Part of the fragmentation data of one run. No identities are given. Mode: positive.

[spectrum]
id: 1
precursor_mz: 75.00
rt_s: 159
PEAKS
(70.065, 6); (69.044, 9); (65.040, 8); (61.040, 38); (60.045, 100);
(59.056, 94); (58.065, 6); (56.051, 5); (55.055, 7); (53.003, 11)

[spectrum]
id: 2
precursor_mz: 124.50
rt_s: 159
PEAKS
(118.086, 92); (114.066, 16); (84.080, 48); (72.080, 22); (70.065, 33);
(65.039, 13); (59.072, 25); (58.065, 100); (56.049, 16); (55.053, 13)

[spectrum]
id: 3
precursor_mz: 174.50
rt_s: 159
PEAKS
(169.035, 37); (163.044, 34); (162.112, 100); (157.096, 57); (130.084, 25);
(118.085, 34); (116.068, 23); (85.028, 34); (84.079, 37); (70.064, 62)

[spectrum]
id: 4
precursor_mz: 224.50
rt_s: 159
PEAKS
(220.182, 10); (219.175, 9); (205.157, 30); (203.052, 100); (169.035, 9);
(149.023, 20); (145.102, 11); (144.101, 47); (135.000, 10); (80.947, 13)

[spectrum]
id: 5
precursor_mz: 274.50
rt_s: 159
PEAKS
(258.115, 8); (225.036, 7); (205.087, 6); (203.054, 21); (164.920, 6);
(150.027, 14); (149.025, 100); (135.004, 10); (96.923, 6); (80.948, 13)

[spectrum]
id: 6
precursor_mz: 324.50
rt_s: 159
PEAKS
(301.144, 12); (203.053, 100); (197.928, 15); (191.042, 16); (164.922, 30);
(154.970, 15); (142.938, 13); (135.003, 50); (96.920, 13); (80.947, 28)

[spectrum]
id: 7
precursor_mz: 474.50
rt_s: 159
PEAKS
(446.120, 38); (445.122, 65); (429.096, 53); (369.125, 34); (343.019, 33);
(342.024, 49); (341.020, 100); (221.088, 51); (207.035, 32); (147.067, 34)

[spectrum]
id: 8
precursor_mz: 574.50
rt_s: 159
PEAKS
(446.675, 100); (440.797, 90); (376.935, 67); (374.737, 62); (372.734, 87);
(354.900, 92); (338.928, 63); (270.968, 74); (219.029, 68); (203.056, 87)

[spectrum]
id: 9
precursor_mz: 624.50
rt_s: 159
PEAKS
(612.178, 29); (611.180, 38); (610.181, 100); (430.690, 14); (357.064, 20);
(356.070, 28); (355.070, 68); (338.917, 19); (221.082, 16); (203.049, 14)

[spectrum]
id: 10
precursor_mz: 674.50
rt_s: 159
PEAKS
(488.658, 44); (430.083, 46); (429.085, 85); (372.758, 45); (355.072, 83);
(341.017, 91); (338.933, 52); (256.823, 52); (219.020, 44); (203.052, 100)

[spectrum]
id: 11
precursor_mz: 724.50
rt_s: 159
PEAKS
(706.545, 36); (680.697, 30); (590.597, 35); (524.804, 61); (505.863, 34);
(408.852, 31); (383.115, 35); (344.916, 32); (219.028, 41); (203.055, 100)

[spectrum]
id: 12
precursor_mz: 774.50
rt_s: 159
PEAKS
(758.233, 100); (664.516, 80); (624.554, 59); (608.582, 58); (604.562, 76);
(550.603, 64); (546.623, 53); (492.652, 91); (432.698, 59); (203.054, 90)

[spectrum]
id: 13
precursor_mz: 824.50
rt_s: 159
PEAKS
(820.397, 60); (814.361, 84); (731.667, 48); (640.524, 62); (632.573, 56);
(630.603, 100); (578.556, 56); (566.582, 67); (219.028, 66); (203.054, 75)

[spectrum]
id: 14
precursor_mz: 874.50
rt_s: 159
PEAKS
(868.401, 79); (867.781, 69); (866.525, 88); (858.606, 88); (853.736, 68);
(800.529, 85); (716.663, 80); (706.511, 71); (614.710, 100); (203.051, 91)

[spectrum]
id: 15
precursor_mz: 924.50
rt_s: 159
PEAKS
(920.471, 53); (919.615, 53); (908.646, 60); (901.618, 50); (882.501, 59);
(880.541, 59); (866.629, 52); (383.113, 100); (219.024, 81); (203.050, 70)

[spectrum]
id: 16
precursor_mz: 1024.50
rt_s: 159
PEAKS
(1014.360, 52); (1002.304, 64); (952.345, 100); (918.497, 86); (912.447, 61);
(822.466, 81); (816.371, 52); (800.414, 81); (796.407, 69); (383.118, 56)

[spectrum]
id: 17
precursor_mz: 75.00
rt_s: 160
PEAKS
(69.044, 16); (65.037, 6); (61.040, 38); (60.044, 100); (59.055, 53);
(58.063, 6); (53.037, 6); (53.002, 11)

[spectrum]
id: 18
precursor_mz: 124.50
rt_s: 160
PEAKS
(118.086, 82); (114.065, 14); (84.081, 38); (72.080, 14); (70.065, 24);
(65.039, 11); (59.072, 20); (58.065, 100); (56.049, 12); (55.054, 13)

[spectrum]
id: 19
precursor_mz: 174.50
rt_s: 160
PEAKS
(169.034, 48); (162.111, 100); (157.096, 73); (143.117, 19); (130.086, 29);
(118.085, 39); (103.039, 21); (85.027, 24); (84.080, 29); (70.065, 55)

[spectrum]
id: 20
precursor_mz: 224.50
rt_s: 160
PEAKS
(220.183, 13); (219.178, 19); (215.019, 15); (205.160, 33); (204.059, 13);
(203.054, 100); (149.025, 24); (144.104, 45); (135.004, 14); (80.949, 18)

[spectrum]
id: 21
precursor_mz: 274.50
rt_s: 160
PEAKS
(258.109, 9); (205.088, 9); (203.054, 24); (164.921, 10); (154.968, 8);
(150.028, 11); (149.023, 100); (135.003, 15); (104.108, 7); (80.949, 14)

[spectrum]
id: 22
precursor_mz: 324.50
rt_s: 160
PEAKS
(280.964, 25); (204.060, 14); (203.053, 100); (197.099, 12); (194.020, 12);
(164.921, 34); (154.971, 13); (142.939, 11); (135.003, 53); (80.948, 18)

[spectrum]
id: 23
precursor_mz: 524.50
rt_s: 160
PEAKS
(520.141, 25); (519.135, 30); (504.109, 24); (503.105, 40); (415.032, 25);
(354.897, 19); (282.051, 44); (281.051, 100); (216.922, 19); (203.050, 21)

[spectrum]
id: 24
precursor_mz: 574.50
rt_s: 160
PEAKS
(426.833, 52); (404.938, 53); (394.838, 100); (380.774, 62); (374.730, 64);
(338.919, 98); (256.820, 60); (203.050, 87); (196.865, 82); (135.002, 79)

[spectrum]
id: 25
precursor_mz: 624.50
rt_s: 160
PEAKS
(613.179, 19); (612.177, 56); (611.181, 49); (610.180, 100); (602.690, 21);
(356.074, 23); (355.070, 50); (281.051, 13); (221.086, 17); (203.051, 13)

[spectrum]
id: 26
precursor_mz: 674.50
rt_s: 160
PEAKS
(670.726, 52); (584.708, 74); (430.092, 71); (429.099, 92); (426.806, 50);
(355.076, 67); (341.024, 88); (338.925, 100); (219.026, 90); (203.057, 97)

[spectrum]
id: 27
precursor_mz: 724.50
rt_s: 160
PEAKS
(722.755, 43); (698.785, 38); (670.716, 37); (644.681, 34); (608.706, 35);
(566.778, 56); (548.744, 34); (388.716, 34); (219.030, 55); (203.055, 100)

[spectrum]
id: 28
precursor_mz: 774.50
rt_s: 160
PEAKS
(759.238, 45); (758.209, 100); (738.449, 44); (714.792, 35); (680.492, 33);
(666.518, 32); (620.547, 32); (608.568, 32); (604.572, 40); (203.053, 43)

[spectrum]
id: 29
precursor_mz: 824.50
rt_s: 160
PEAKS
(820.580, 52); (818.397, 79); (800.381, 52); (728.773, 55); (684.628, 72);
(640.506, 61); (588.718, 50); (582.568, 53); (219.022, 73); (203.050, 100)

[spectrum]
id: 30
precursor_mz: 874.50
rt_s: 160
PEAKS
(860.753, 83); (854.679, 93); (854.469, 94); (852.688, 83); (840.792, 62);
(798.435, 80); (796.419, 100); (704.471, 75); (680.502, 65); (203.057, 71)

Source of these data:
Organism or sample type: Homo sapiens
Instrument: TripleTOF 5600+
Study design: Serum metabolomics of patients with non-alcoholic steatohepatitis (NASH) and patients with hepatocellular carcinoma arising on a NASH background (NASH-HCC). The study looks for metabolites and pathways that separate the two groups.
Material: serum
Method: SWATH positive mode
Clinical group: NASH without carcinoma
Study: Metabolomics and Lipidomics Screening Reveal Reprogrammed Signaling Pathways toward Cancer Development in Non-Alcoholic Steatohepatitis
